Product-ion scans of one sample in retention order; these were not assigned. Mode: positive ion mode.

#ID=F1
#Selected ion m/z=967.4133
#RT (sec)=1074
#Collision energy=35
m/z & Int. \\
806.675 & 999 \\
953.182 & 179 \\

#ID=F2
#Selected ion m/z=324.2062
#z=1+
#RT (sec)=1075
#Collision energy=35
m/z & Int. \\
268.229 & 999 \\

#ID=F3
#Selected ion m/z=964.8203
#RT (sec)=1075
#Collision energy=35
m/z & Int. \\
635.625 & 999 \\

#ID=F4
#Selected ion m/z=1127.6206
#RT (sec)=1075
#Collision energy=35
m/z & Int. \\
1118.013 & 999 \\

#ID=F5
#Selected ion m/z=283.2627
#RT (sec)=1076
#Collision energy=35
m/z & Int. \\
120.871 & 84 \\
137.075 & 66 \\
148.992 & 63 \\
163.206 & 74 \\
225.107 & 67 \\
238.747 & 116 \\
241.179 & 596 \\
259.928 & 102 \\
265.173 & 999 \\
267.305 & 81 \\

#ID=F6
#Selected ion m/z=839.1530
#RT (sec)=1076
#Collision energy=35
m/z & Int. \\
366.194 & 336 \\
646.666 & 536 \\
727.418 & 119 \\
803.943 & 451 \\
818.398 & 151 \\
825.112 & 999 \\

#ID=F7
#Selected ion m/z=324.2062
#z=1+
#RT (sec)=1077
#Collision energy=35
m/z & Int. \\
268.181 & 999 \\

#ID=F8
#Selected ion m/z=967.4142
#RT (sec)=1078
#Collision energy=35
m/z & Int. \\
966.936 & 999 \\

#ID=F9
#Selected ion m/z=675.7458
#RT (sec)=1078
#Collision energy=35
m/z & Int. \\
431.454 & 134 \\
581.600 & 49 \\
646.040 & 999 \\
647.026 & 141 \\
657.716 & 180 \\
658.703 & 212 \\

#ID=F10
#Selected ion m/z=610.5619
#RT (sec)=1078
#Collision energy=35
m/z & Int. \\
456.268 & 251 \\
481.144 & 480 \\
512.238 & 999 \\
568.775 & 181 \\
569.906 & 94 \\
577.116 & 69 \\
589.019 & 367 \\
590.360 & 752 \\

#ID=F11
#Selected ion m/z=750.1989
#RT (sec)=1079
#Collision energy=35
m/z & Int. \\
613.769 & 999 \\

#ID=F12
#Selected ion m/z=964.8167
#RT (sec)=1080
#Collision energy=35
m/z & Int. \\
589.872 & 396 \\
682.775 & 188 \\
797.363 & 104 \\
954.990 & 999 \\
960.509 & 170 \\

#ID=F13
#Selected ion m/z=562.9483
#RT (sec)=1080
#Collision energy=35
m/z & Int. \\
499.026 & 473 \\
516.376 & 968 \\
522.479 & 999 \\
526.543 & 505 \\
534.365 & 157 \\

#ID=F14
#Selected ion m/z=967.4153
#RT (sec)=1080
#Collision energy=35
m/z & Int. \\
418.492 & 386 \\
811.944 & 915 \\
870.889 & 999 \\
899.612 & 595 \\
911.580 & 257 \\

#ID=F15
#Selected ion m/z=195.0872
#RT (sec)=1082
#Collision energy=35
m/z & Int. \\
138.051 & 999 \\
150.971 & 30 \\
177.029 & 65 \\

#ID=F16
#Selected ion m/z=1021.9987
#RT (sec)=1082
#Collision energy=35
m/z & Int. \\
356.006 & 39 \\
422.101 & 35 \\
566.341 & 63 \\
664.943 & 36 \\
678.147 & 211 \\
777.973 & 244 \\
779.146 & 174 \\
790.039 & 239 \\
890.069 & 999 \\
890.923 & 83 \\

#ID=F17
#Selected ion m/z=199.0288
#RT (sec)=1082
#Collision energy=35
m/z & Int. \\
82.967 & 344 \\
96.888 & 999 \\
97.980 & 289 \\
99.947 & 290 \\
111.091 & 643 \\
114.033 & 244 \\
121.075 & 399 \\
157.904 & 914 \\
163.140 & 229 \\
181.121 & 803 \\

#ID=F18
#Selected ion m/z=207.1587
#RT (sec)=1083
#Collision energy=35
m/z & Int. \\
88.904 & 112 \\
132.961 & 323 \\
144.930 & 346 \\
151.030 & 999 \\
160.913 & 79 \\
165.056 & 48 \\
178.988 & 41 \\
188.998 & 161 \\

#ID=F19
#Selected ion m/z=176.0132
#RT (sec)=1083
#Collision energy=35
m/z & Int. \\
130.982 & 61 \\
134.982 & 316 \\
152.938 & 184 \\
155.144 & 106 \\
158.036 & 999 \\
158.850 & 71 \\

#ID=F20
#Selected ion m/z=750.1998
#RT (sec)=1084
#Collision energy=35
m/z & Int. \\
351.864 & 228 \\
535.005 & 168 \\
677.593 & 999 \\
713.902 & 604 \\

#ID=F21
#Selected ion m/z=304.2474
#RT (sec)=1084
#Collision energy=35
m/z & Int. \\
258.106 & 116 \\
259.008 & 105 \\
262.856 & 580 \\
263.959 & 254 \\
268.142 & 65 \\
269.232 & 39 \\
280.755 & 145 \\
281.765 & 67 \\
283.016 & 37 \\
286.756 & 999 \\

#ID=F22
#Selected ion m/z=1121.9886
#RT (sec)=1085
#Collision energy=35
m/z & Int. \\
666.199 & 182 \\
828.251 & 65 \\
858.458 & 83 \\
878.079 & 248 \\
890.017 & 292 \\
970.332 & 135 \\
990.035 & 999 \\
991.166 & 269 \\
1007.464 & 76 \\
1103.465 & 126 \\

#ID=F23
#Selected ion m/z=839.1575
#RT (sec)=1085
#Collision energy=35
m/z & Int. \\
630.414 & 138 \\
714.667 & 116 \\
779.627 & 999 \\
830.497 & 719 \\

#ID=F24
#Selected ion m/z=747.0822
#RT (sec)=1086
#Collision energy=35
m/z & Int. \\
628.196 & 176 \\
634.728 & 435 \\
704.710 & 999 \\
714.826 & 312 \\
721.492 & 250 \\

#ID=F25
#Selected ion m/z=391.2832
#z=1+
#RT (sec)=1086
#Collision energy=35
m/z & Int. \\
149.041 & 890 \\
150.102 & 999 \\
166.989 & 125 \\
168.085 & 123 \\
279.061 & 180 \\
280.109 & 567 \\
292.013 & 58 \\
349.163 & 57 \\
371.804 & 73 \\
373.927 & 141 \\

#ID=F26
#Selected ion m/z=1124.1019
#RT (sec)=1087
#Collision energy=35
m/z & Int. \\
666.989 & 663 \\
880.109 & 234 \\
890.920 & 999 \\
1032.527 & 742 \\

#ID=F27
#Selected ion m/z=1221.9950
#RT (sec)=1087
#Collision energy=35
m/z & Int. \\
666.006 & 95 \\
779.328 & 215 \\
878.003 & 303 \\
890.141 & 66 \\
900.261 & 67 \\
978.213 & 164 \\
979.247 & 148 \\
990.207 & 598 \\
1090.086 & 999 \\
1090.961 & 253 \\

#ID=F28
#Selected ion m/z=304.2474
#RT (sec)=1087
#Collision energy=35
m/z & Int. \\
183.127 & 86 \\
199.001 & 325 \\
212.961 & 55 \\
221.160 & 172 \\
258.879 & 338 \\
262.915 & 999 \\
263.877 & 550 \\
276.114 & 140 \\
280.766 & 275 \\
286.980 & 610 \\

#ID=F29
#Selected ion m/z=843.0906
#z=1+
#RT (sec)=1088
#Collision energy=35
m/z & Int. \\
813.175 & 999 \\

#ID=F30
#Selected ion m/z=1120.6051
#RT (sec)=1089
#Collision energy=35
m/z & Int. \\
445.978 & 147 \\
554.791 & 863 \\
766.044 & 224 \\
990.164 & 260 \\
1066.568 & 999 \\

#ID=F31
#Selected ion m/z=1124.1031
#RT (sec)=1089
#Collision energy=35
m/z & Int. \\
880.128 & 628 \\
992.153 & 999 \\
1115.990 & 641 \\

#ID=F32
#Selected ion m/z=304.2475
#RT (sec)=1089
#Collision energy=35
m/z & Int. \\
259.045 & 494 \\
262.882 & 483 \\
287.074 & 157 \\
292.021 & 999 \\

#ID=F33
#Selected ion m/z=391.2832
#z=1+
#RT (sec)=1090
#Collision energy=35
m/z & Int. \\
149.074 & 345 \\
149.994 & 218 \\
166.935 & 230 \\
168.094 & 244 \\
279.321 & 999 \\
280.075 & 443 \\
322.980 & 177 \\
347.060 & 371 \\
354.370 & 510 \\
374.188 & 397 \\

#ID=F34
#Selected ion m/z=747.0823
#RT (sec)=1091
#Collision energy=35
m/z & Int. \\
621.825 & 126 \\
710.666 & 89 \\
732.598 & 999 \\
740.806 & 948 \\

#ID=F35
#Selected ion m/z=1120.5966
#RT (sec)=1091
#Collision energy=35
m/z & Int. \\
346.878 & 51 \\
400.726 & 93 \\
550.638 & 254 \\
633.979 & 189 \\
666.576 & 108 \\
856.391 & 999 \\
990.170 & 410 \\

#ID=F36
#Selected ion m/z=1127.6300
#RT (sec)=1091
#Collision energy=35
m/z & Int. \\
562.490 & 999 \\
1054.086 & 474 \\
1092.102 & 996 \\

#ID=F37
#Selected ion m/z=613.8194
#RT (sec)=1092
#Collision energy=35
m/z & Int. \\
244.023 & 931 \\
496.313 & 219 \\
567.832 & 515 \\
571.656 & 276 \\
572.774 & 345 \\
578.158 & 999 \\
594.976 & 267 \\
595.617 & 947 \\

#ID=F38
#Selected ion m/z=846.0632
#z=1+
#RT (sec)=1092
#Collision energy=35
m/z & Int. \\
679.528 & 999 \\
743.298 & 742 \\
802.559 & 690 \\

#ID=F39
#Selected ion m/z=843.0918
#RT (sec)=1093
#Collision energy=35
m/z & Int. \\
467.959 & 521 \\
671.966 & 985 \\
781.699 & 327 \\
786.356 & 999 \\
824.403 & 374 \\

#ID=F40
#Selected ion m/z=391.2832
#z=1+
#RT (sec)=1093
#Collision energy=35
m/z & Int. \\
148.992 & 999 \\
150.091 & 340 \\
166.980 & 242 \\
261.781 & 471 \\
278.946 & 304 \\
333.029 & 197 \\
361.789 & 152 \\
374.187 & 145 \\
375.202 & 285 \\
377.242 & 158 \\

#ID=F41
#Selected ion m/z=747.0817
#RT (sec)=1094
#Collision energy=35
m/z & Int. \\
354.303 & 906 \\
633.645 & 532 \\
636.189 & 999 \\
708.408 & 888 \\
729.559 & 320 \\
735.345 & 152 \\

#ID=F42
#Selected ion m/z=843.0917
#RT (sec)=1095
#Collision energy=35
m/z & Int. \\
492.912 & 139 \\
801.743 & 999 \\

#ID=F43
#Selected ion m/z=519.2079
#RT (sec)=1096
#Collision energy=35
m/z & Int. \\
281.172 & 815 \\
333.055 & 999 \\
490.879 & 970 \\
501.809 & 209 \\

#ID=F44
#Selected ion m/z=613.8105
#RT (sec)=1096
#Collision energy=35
m/z & Int. \\
542.179 & 578 \\
553.993 & 843 \\
555.893 & 456 \\
557.875 & 345 \\
558.873 & 519 \\
567.062 & 999 \\
577.936 & 437 \\
578.998 & 542 \\
591.861 & 882 \\
596.376 & 493 \\

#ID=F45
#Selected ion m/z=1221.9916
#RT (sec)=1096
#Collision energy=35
m/z & Int. \\
665.878 & 85 \\
778.101 & 34 \\
878.207 & 240 \\
889.931 & 127 \\
978.038 & 132 \\
979.234 & 32 \\
990.198 & 308 \\
1070.049 & 66 \\
1090.105 & 999 \\
1090.980 & 97 \\

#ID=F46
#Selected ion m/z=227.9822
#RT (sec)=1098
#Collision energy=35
m/z & Int. \\
186.928 & 999 \\

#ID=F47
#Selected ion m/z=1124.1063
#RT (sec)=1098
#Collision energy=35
m/z & Int. \\
387.332 & 518 \\
900.694 & 999 \\
992.197 & 999 \\

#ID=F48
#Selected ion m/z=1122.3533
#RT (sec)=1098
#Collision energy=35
m/z & Int. \\
667.286 & 45 \\
746.190 & 35 \\
770.333 & 58 \\
778.090 & 38 \\
858.078 & 32 \\
878.107 & 129 \\
890.071 & 414 \\
990.175 & 999 \\
1046.283 & 43 \\

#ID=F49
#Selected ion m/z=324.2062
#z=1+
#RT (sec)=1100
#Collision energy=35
m/z & Int. \\
268.222 & 999 \\

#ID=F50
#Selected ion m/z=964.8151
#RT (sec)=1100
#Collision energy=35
m/z & Int. \\
838.541 & 218 \\
877.064 & 227 \\
921.540 & 330 \\
928.853 & 257 \\
935.207 & 874 \\
946.894 & 238 \\
953.056 & 999 \\

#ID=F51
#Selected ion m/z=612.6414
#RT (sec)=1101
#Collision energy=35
m/z & Int. \\
267.191 & 399 \\
286.707 & 223 \\
357.324 & 429 \\
436.700 & 248 \\
555.634 & 92 \\
567.073 & 796 \\
570.736 & 281 \\
572.539 & 676 \\
594.143 & 999 \\
595.022 & 121 \\

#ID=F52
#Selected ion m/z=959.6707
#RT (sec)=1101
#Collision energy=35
m/z & Int. \\
537.222 & 105 \\
923.150 & 999 \\

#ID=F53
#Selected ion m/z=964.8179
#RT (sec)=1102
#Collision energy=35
m/z & Int. \\
608.719 & 243 \\
612.410 & 692 \\
727.500 & 800 \\
951.356 & 999 \\

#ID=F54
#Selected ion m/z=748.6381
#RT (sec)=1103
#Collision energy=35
m/z & Int. \\
240.997 & 999 \\
374.761 & 453 \\
703.742 & 185 \\
713.465 & 809 \\
742.194 & 981 \\

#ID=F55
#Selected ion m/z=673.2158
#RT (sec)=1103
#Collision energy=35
m/z & Int. \\
352.945 & 345 \\
618.797 & 160 \\
637.103 & 338 \\
655.954 & 242 \\
658.238 & 999 \\

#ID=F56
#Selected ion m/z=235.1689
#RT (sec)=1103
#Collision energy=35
m/z & Int. \\
179.058 & 999 \\
189.013 & 200 \\
191.231 & 62 \\
192.813 & 49 \\
193.814 & 240 \\
207.207 & 35 \\
216.884 & 145 \\

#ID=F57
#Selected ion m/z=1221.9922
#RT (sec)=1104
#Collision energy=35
m/z & Int. \\
666.252 & 63 \\
877.980 & 335 \\
879.146 & 123 \\
889.868 & 190 \\
978.317 & 91 \\
979.297 & 105 \\
990.120 & 660 \\
991.144 & 101 \\
1090.073 & 999 \\
1091.304 & 231 \\

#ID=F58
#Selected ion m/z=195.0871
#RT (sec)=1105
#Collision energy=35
m/z & Int. \\
88.926 & 36 \\
109.928 & 36 \\
133.098 & 37 \\
138.060 & 999 \\
151.048 & 48 \\
153.803 & 35 \\
177.106 & 152 \\

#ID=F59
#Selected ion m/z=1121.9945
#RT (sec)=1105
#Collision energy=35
m/z & Int. \\
646.371 & 135 \\
765.670 & 103 \\
790.041 & 66 \\
870.205 & 70 \\
878.204 & 340 \\
879.025 & 173 \\
889.958 & 448 \\
970.052 & 157 \\
989.975 & 999 \\
991.022 & 299 \\

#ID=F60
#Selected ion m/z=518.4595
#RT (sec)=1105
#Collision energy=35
m/z & Int. \\
189.446 & 999 \\
444.032 & 806 \\

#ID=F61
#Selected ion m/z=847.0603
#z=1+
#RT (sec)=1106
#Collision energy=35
m/z & Int. \\
220.432 & 983 \\
452.469 & 999 \\
800.622 & 226 \\
828.228 & 703 \\

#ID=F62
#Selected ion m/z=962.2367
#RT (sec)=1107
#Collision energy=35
m/z & Int. \\
861.652 & 441 \\
900.507 & 999 \\

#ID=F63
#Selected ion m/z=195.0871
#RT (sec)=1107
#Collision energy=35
m/z & Int. \\
133.148 & 37 \\
138.016 & 999 \\
149.018 & 31 \\
167.003 & 46 \\
177.097 & 79 \\

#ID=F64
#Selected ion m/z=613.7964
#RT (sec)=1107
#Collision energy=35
m/z & Int. \\
534.318 & 345 \\
540.903 & 372 \\
542.017 & 234 \\
567.854 & 529 \\
573.015 & 574 \\
583.609 & 182 \\
592.057 & 999 \\
595.812 & 602 \\
599.469 & 761 \\

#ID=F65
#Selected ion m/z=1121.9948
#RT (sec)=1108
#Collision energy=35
m/z & Int. \\
667.009 & 49 \\
678.163 & 69 \\
778.158 & 89 \\
779.085 & 56 \\
878.203 & 151 \\
879.211 & 68 \\
880.316 & 48 \\
890.091 & 255 \\
990.031 & 999 \\
991.080 & 108 \\

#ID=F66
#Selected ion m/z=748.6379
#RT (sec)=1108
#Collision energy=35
m/z & Int. \\
557.294 & 223 \\
707.118 & 437 \\
713.240 & 240 \\
730.976 & 999 \\

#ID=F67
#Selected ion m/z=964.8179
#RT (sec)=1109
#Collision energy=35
m/z & Int. \\
596.069 & 999 \\
710.153 & 926 \\

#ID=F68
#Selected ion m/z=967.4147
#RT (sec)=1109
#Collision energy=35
m/z & Int. \\
682.681 & 186 \\
798.419 & 144 \\
930.251 & 999 \\
949.458 & 223 \\
953.811 & 172 \\

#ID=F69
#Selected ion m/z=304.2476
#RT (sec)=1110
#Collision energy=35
m/z & Int. \\
110.997 & 52 \\
219.000 & 118 \\
258.240 & 86 \\
258.996 & 41 \\
262.883 & 987 \\
263.960 & 290 \\
280.709 & 104 \\
286.341 & 574 \\
287.018 & 999 \\
292.163 & 74 \\

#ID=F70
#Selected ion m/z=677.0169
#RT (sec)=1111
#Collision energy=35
m/z & Int. \\
336.948 & 209 \\
489.146 & 620 \\
630.268 & 999 \\
648.829 & 336 \\

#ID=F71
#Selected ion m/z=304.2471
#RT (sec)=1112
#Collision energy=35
m/z & Int. \\
131.086 & 36 \\
199.009 & 55 \\
218.953 & 40 \\
259.061 & 118 \\
262.926 & 999 \\
263.942 & 378 \\
281.759 & 101 \\

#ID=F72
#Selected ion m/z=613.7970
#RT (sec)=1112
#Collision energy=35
m/z & Int. \\
571.661 & 999 \\

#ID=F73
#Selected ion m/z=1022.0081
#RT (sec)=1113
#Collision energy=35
m/z & Int. \\
525.177 & 47 \\
646.030 & 67 \\
666.162 & 75 \\
758.746 & 60 \\
778.121 & 136 \\
790.286 & 139 \\
890.042 & 999 \\
890.901 & 49 \\
1003.589 & 72 \\

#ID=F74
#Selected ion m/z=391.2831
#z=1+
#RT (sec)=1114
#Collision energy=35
m/z & Int. \\
148.937 & 999 \\
149.972 & 349 \\
279.090 & 879 \\
279.902 & 579 \\
302.258 & 152 \\
335.073 & 156 \\
349.939 & 100 \\
351.693 & 109 \\
374.051 & 267 \\
377.091 & 264 \\

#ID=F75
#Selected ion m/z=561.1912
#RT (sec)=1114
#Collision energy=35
m/z & Int. \\
283.111 & 660 \\
303.055 & 606 \\
446.957 & 226 \\
480.703 & 418 \\
486.123 & 999 \\
515.131 & 417 \\
536.946 & 751 \\
542.199 & 366 \\
543.202 & 292 \\
551.293 & 505 \\

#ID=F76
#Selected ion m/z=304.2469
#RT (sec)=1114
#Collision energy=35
m/z & Int. \\
181.082 & 38 \\
198.882 & 42 \\
227.009 & 88 \\
258.212 & 58 \\
258.938 & 96 \\
262.837 & 999 \\
263.853 & 308 \\
280.743 & 240 \\
286.163 & 109 \\
286.948 & 678 \\

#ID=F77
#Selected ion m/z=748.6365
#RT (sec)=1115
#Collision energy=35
m/z & Int. \\
554.245 & 137 \\
660.876 & 659 \\
687.383 & 930 \\
726.109 & 999 \\
728.550 & 532 \\

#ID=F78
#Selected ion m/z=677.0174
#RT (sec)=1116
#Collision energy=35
m/z & Int. \\
546.238 & 293 \\
658.648 & 999 \\

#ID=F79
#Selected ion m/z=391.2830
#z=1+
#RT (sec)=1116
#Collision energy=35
m/z & Int. \\
149.023 & 999 \\
149.893 & 231 \\
166.904 & 203 \\
176.131 & 106 \\
195.133 & 81 \\
237.897 & 72 \\
279.210 & 295 \\
280.098 & 547 \\
359.438 & 73 \\
364.322 & 118 \\

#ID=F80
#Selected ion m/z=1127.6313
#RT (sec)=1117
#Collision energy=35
m/z & Int. \\
547.524 & 361 \\
607.805 & 999 \\

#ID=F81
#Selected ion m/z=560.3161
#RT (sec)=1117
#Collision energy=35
m/z & Int. \\
485.864 & 105 \\
503.905 & 999 \\
507.182 & 595 \\
513.751 & 584 \\
515.054 & 761 \\
519.206 & 341 \\
523.995 & 709 \\
541.752 & 488 \\
542.566 & 397 \\

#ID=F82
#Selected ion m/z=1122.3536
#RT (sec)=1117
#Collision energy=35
m/z & Int. \\
380.223 & 114 \\
766.463 & 129 \\
777.914 & 156 \\
790.135 & 147 \\
878.213 & 345 \\
879.224 & 418 \\
890.141 & 370 \\
891.118 & 432 \\
990.116 & 999 \\
991.107 & 312 \\

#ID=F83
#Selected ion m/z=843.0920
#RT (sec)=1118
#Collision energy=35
m/z & Int. \\
498.168 & 999 \\
825.549 & 166 \\
830.503 & 952 \\

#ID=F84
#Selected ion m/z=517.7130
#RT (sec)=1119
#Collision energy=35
m/z & Int. \\
416.715 & 230 \\
418.673 & 289 \\
472.163 & 330 \\
474.393 & 244 \\
477.137 & 284 \\
492.767 & 256 \\
499.141 & 999 \\

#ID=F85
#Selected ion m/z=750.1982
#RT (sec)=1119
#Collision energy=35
m/z & Int. \\
238.498 & 112 \\
465.078 & 334 \\
743.188 & 999 \\

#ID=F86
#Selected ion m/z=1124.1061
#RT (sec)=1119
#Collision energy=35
m/z & Int. \\
890.227 & 124 \\
892.010 & 116 \\
992.279 & 555 \\
1107.237 & 80 \\
1117.747 & 999 \\

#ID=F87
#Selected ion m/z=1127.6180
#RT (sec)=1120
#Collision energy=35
m/z & Int. \\
313.640 & 808 \\
781.611 & 999 \\
803.127 & 315 \\
1109.273 & 790 \\

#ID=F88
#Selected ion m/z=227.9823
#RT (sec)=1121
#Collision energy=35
m/z & Int. \\
186.853 & 999 \\
209.136 & 46 \\

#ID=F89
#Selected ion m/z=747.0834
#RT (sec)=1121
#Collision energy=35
m/z & Int. \\
208.590 & 999 \\
295.664 & 171 \\
719.630 & 396 \\
729.652 & 177 \\
738.716 & 827 \\

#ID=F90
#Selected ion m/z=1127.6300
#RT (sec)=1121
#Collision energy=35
m/z & Int. \\
1127.193 & 999 \\

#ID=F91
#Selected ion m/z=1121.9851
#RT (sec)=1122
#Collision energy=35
m/z & Int. \\
377.315 & 87 \\
778.277 & 318 \\
787.205 & 89 \\
857.973 & 135 \\
878.309 & 329 \\
879.035 & 106 \\
879.692 & 102 \\
890.109 & 518 \\
990.033 & 999 \\
991.205 & 363 \\

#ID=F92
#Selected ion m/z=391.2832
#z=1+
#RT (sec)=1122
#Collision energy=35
m/z & Int. \\
166.959 & 159 \\
167.846 & 150 \\
265.989 & 355 \\
279.962 & 999 \\
346.241 & 212 \\
347.110 & 90 \\

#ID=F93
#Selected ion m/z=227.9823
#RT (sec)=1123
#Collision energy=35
m/z & Int. \\
186.852 & 999 \\

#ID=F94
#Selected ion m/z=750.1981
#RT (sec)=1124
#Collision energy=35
m/z & Int. \\
620.038 & 999 \\
647.840 & 219 \\
676.102 & 117 \\
694.782 & 529 \\
731.349 & 252 \\
739.251 & 127 \\

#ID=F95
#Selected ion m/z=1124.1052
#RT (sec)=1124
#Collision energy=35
m/z & Int. \\
696.643 & 999 \\
976.805 & 856 \\

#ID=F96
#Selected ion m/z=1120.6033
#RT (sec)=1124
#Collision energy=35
m/z & Int. \\
990.389 & 999 \\

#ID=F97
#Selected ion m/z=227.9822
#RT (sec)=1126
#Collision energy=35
m/z & Int. \\
186.876 & 999 \\

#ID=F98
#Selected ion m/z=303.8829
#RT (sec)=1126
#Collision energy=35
m/z & Int. \\
218.922 & 81 \\
262.876 & 999 \\
280.770 & 253 \\
285.122 & 36 \\

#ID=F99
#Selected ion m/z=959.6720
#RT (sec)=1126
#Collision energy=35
m/z & Int. \\
521.012 & 123 \\
649.121 & 180 \\
736.135 & 964 \\
883.791 & 999 \\

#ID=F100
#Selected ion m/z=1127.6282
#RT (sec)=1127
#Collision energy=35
m/z & Int. \\
999.636 & 624 \\
1051.837 & 999 \\

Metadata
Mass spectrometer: LTQ-FT (Thermo Fisher Scientific)
Run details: blank or medium control
Data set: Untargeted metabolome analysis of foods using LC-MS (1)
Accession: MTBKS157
